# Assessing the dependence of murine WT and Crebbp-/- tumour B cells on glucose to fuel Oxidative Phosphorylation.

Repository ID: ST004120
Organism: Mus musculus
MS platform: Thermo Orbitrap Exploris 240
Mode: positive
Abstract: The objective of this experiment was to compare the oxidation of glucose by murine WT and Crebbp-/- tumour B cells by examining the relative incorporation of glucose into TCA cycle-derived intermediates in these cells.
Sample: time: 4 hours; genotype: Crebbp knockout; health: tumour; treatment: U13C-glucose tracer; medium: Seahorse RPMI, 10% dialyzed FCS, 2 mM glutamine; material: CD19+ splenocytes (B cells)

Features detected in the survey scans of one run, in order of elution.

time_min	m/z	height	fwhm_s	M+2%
2.52	165.102	1.6e5	23	-
2.52	86.097	1.6e5	20	-
2.52	438.379	1.4e5	29	-
2.52	254.150	1.3e5	6	-
2.52	394.353	1.2e5	54	-
2.52	286.201	1.2e5	14	-
2.52	602.349	1.1e5	6	-
2.52	146.084	1.0e5	6	-
2.52	90.055	1.0e5	10	-
2.52	266.233	8.6e4	19	-
2.52	544.340	8.1e4	5	-
2.52	570.458	7.8e4	17	-
2.52	243.159	7.7e4	20	-
2.52	225.148	7.4e4	28	-
2.52	251.185	7.2e4	19	-
2.52	468.390	7.0e4	40	-
2.52	271.118	6.2e4	17	-
2.52	344.228	6.1e4	13	-
2.52	133.079	5.7e4	64	-
2.52	260.149	5.4e4	12	-
2.52	309.227	5.2e4	19	-
2.53	303.309	8.4e5	4	-
2.53	707.428	7.0e5	5	-
2.53	313.176	7.0e5	13	-
2.53	518.322	6.7e5	4	-
2.53	372.311	5.9e5	4	-
2.53	454.293	5.8e5	4	-
2.53	343.296	4.9e5	4	-
2.53	168.123	4.7e5	4	-
2.53	304.312	3.7e5	4	-
2.53	244.133	3.5e5	4	-
2.53	201.112	3.3e5	4	-
2.53	438.298	2.9e5	4	-
2.53	193.134	2.9e5	13	-
2.53	510.392	2.5e5	4	-
2.53	480.345	2.3e5	5	-
2.53	466.330	2.3e5	4	-
2.53	297.160	2.3e5	24	-
2.53	240.171	2.2e5	6	-
2.53	251.139	2.0e5	4	-
2.53	392.192	2.0e5	5	-
2.53	508.376	2.0e5	5	-
2.53	212.164	1.9e5	4	-
2.53	398.327	1.9e5	5	-
2.53	230.175	1.8e5	4	-
2.53	244.118	1.8e5	7	-
2.53	243.149	1.6e5	22	-
2.53	256.166	1.4e5	8	-
2.53	272.113	1.4e5	5	-
2.53	251.103	1.4e5	23	-
2.53	318.170	1.3e5	18	-
2.53	162.128	1.2e5	5	-
2.53	297.242	1.2e5	48	-
2.53	308.197	1.1e5	19	-
2.53	295.165	1.1e5	5	-
2.53	172.133	1.0e5	30	-
2.53	265.118	1.0e5	30	-
2.53	331.202	1.0e5	65	-
2.53	199.133	1.0e5	31	-
2.53	181.134	9.7e4	14	-
2.53	212.143	9.6e4	17	-
2.53	294.134	9.5e4	21	-
2.53	197.117	9.2e4	11	-
2.53	195.138	8.8e4	45	-
2.53	223.169	8.3e4	21	-
2.53	289.139	8.3e4	37	-
2.53	335.149	8.0e4	5	-
2.53	213.112	8.0e4	6	-
2.53	363.191	7.9e4	15	-
2.53	156.102	7.8e4	12	-
2.53	202.144	7.0e4	20	-
2.53	347.197	6.6e4	15	-
2.53	237.185	6.4e4	53	-
2.53	364.342	6.4e4	59	-
2.53	328.202	6.3e4	108	-
2.53	242.158	6.1e4	26	-
2.53	182.118	6.1e4	11	-
2.53	94.065	5.2e4	8	-
2.55	217.155	1.0e6	4	-
2.55	124.059	9.7e5	3	-
2.55	260.186	9.4e5	4	-
2.55	380.174	8.6e5	3	-
2.55	394.190	6.3e5	3	-
2.55	170.092	5.3e5	3	-
2.55	231.170	5.2e5	3	-
2.55	232.118	5.0e5	4	-
2.55	157.097	3.5e5	3	-
2.55	332.243	3.1e5	3	-
2.55	509.185	3.1e5	4	-
2.55	261.121	2.9e5	5	-
2.55	214.253	2.9e5	3	-
2.55	316.285	2.8e5	4	-
2.55	204.123	2.8e5	3	-
2.55	183.102	2.8e5	4	-
2.55	309.181	2.7e5	3	-
2.55	170.118	2.7e5	4	-
2.55	134.081	2.6e5	4	-
2.55	198.112	2.2e5	5	-
2.55	124.087	2.1e5	5	-
2.55	311.197	2.0e5	4	-
